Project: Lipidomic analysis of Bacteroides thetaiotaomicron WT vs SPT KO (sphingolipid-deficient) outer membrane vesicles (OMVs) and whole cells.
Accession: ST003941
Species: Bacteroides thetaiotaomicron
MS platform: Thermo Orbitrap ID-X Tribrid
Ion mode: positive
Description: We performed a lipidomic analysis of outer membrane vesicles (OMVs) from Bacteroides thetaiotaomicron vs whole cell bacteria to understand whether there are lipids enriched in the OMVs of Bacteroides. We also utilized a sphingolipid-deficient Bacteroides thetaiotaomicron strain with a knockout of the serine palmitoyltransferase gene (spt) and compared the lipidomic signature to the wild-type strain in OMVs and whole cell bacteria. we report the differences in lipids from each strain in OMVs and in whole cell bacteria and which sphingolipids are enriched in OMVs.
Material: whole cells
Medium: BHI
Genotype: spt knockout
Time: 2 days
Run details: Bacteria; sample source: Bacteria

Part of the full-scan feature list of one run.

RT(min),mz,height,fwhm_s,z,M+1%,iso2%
7.98,344.715,7.4e4,3,-,-,-
7.98,836.392,6.8e4,4,-,-,-
7.98,795.892,5.9e4,4,-,-,-
7.99,1340.900,3.4e5,3,2,116,-
7.99,1332.915,3.0e5,2,2,119,-
7.99,1359.873,3.0e5,2,2,88,-
7.99,1348.882,2.5e5,2,2,123,-
7.99,1338.393,2.2e5,2,2,248,-
7.99,1351.892,2.2e5,3,2,121,-
7.99,1189.931,2.1e5,2,1,50,-
7.99,1013.157,1.9e5,2,2,118,-
7.99,838.413,1.6e5,5,-,-,-
7.99,1067.705,1.6e5,4,2,141,-
7.99,1019.174,1.6e5,3,2,94,-
7.99,688.924,1.5e5,3,-,-,-
7.99,1300.446,1.3e5,2,-,-,-
7.99,1378.360,1.2e5,2,-,-,-
7.99,1398.380,1.2e5,3,-,-,-
7.99,997.190,1.1e5,2,2,96,-
7.99,846.411,1.0e5,3,-,-,-
7.99,874.385,9.5e4,4,-,-,-
7.99,1062.154,9.4e4,4,-,-,-
7.99,614.535,8.4e4,4,-,-,-
7.99,761.396,7.5e4,4,2,93,-
7.99,684.457,6.6e4,7,-,-,-
7.99,1090.689,6.5e4,4,-,-,-
7.99,835.371,6.1e4,5,-,-,-
7.99,1436.904,5.8e4,2,-,-,-
7.99,1406.936,5.6e4,2,2,151,-
8.00,1329.909,3.3e5,2,2,177,-
8.00,1355.895,1.9e5,3,-,-,-
8.00,756.912,1.4e5,4,-,-,-
8.00,747.409,1.4e5,3,2,73,-
8.00,722.416,1.4e5,2,2,69,-
8.00,1392.940,1.3e5,3,-,-,-
8.00,998.195,1.0e5,2,-,-,-
8.00,1346.919,9.3e4,4,2,92,-
8.00,1325.425,9.2e4,4,2,222,-
8.00,1042.133,8.9e4,2,2,125,-
8.00,726.428,8.9e4,2,-,-,-
